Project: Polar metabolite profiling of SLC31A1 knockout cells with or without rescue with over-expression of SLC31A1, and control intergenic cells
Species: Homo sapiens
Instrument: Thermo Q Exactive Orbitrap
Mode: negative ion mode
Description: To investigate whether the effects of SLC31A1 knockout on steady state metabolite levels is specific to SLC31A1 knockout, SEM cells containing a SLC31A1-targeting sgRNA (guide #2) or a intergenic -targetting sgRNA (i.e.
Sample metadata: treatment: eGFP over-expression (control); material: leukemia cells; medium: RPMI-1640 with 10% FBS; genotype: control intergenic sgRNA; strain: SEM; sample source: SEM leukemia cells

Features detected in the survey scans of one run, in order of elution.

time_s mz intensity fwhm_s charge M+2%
101 645.451 4.7e5 13 1 -
101 312.291 4.5e5 10 1 -
101 860.608 4.3e5 6 - -
101 325.210 3.8e5 5 - -
102 341.196 1.2e6 12 - -
102 766.541 2.6e6 33 - -
102 183.011 2.1e6 13 - -
102 311.154 1.7e6 11 - -
102 894.587 1.1e6 14 1 -
102 297.139 9.1e5 4 - -
102 892.572 8.5e5 11 1 -
102 843.559 7.3e5 14 - -
102 673.482 6.6e5 35 1 -
102 616.472 5.0e5 21 1 -
102 273.127 4.0e5 9 - -
102 437.953 3.5e5 5 - -
102 227.016 3.5e5 3 - -
102 311.315 3.3e5 9 - -
102 311.027 3.3e5 4 - -
103 324.172 7.5e5 12 - -
104 792.540 3.1e6 30 - -
104 818.556 2.4e6 25 1 -
104 281.249 1.5e6 13 1 -
104 686.422 1.5e6 9 1 -
104 672.406 1.5e6 8 1 -
104 325.164 1.2e6 9 - -
104 700.437 1.1e6 8 - -
104 154.995 7.8e5 8 - -
104 765.527 7.6e5 14 - -
104 399.254 5.1e5 9 - -
104 552.274 5.0e5 4 - -
104 267.025 5.0e5 14 - -
104 313.078 4.2e5 10 - -
104 342.199 3.5e5 9 - -
104 353.200 3.4e5 7 - -
105 435.958 3.6e6 8 1 -
105 283.137 3.4e6 11 - -
105 323.169 3.6e6 12 - -
105 847.590 2.5e6 32 - -
105 423.020 1.9e6 7 - -
105 750.545 1.7e6 38 1 -
105 265.148 1.7e6 8 - -
105 382.998 1.4e6 12 - -
105 745.560 1.0e6 8 - -
105 485.992 9.4e5 18 - -
105 225.010 8.9e5 7 - -
105 752.189 8.8e5 5 - -
105 321.153 4.8e5 6 - -
105 77.794 4.1e5 10 - -
105 328.193 4.1e5 9 - -
106 482.254 5.4e5 14 - -
107 276.987 3.3e6 12 - -
107 391.024 3.1e6 10 - -
107 798.249 2.9e6 11 1 -
107 763.562 2.7e6 32 - -
107 763.204 2.2e6 14 - -
107 378.974 2.2e6 12 - -
107 868.571 2.1e6 21 1 -
107 410.979 1.5e6 11 - -
107 866.555 1.2e6 25 - -
107 259.984 1.1e6 12 - -
107 81.688 9.3e5 11 - -
107 339.164 9.1e5 9 - -
107 179.017 8.1e5 13 - -
107 269.122 7.8e5 6 - -
107 423.226 7.6e5 10 - -
107 235.031 6.1e5 12 - -
107 423.094 5.7e5 7 - -
107 284.141 5.2e5 13 - -
107 277.144 5.0e5 8 - -
107 83.245 4.9e5 9 - -
107 288.016 4.1e5 6 - -
108 327.164 1.5e6 11 - -
108 314.951 9.5e5 15 - -
108 325.148 9.1e5 13 - -
108 373.991 8.3e5 11 - -
108 673.158 6.7e5 8 - -
108 299.159 3.2e6 12 - -
108 275.979 2.9e6 9 - -
108 249.153 2.7e6 9 - -
108 260.992 2.5e6 13 - -
108 227.017 2.1e6 7 - -
108 350.016 2.1e6 14 - -
108 227.202 1.9e6 11 - -
108 305.019 1.8e6 11 - -
108 154.003 1.8e6 13 - -
108 168.966 1.7e6 13 - -
108 744.556 1.4e6 38 - -
108 154.996 1.3e6 6 - -
108 294.179 1.2e6 13 - -
108 269.249 1.1e6 13 - -
108 318.998 1.1e6 10 - -
108 280.952 1.0e6 5 - -
108 337.013 9.7e5 11 - -
108 290.990 9.6e5 14 - -
108 277.181 9.4e5 8 - -
108 486.941 8.6e5 12 - -
108 123.902 8.5e5 56 - -
108 337.184 8.1e5 13 - -
108 423.232 6.4e5 10 - -
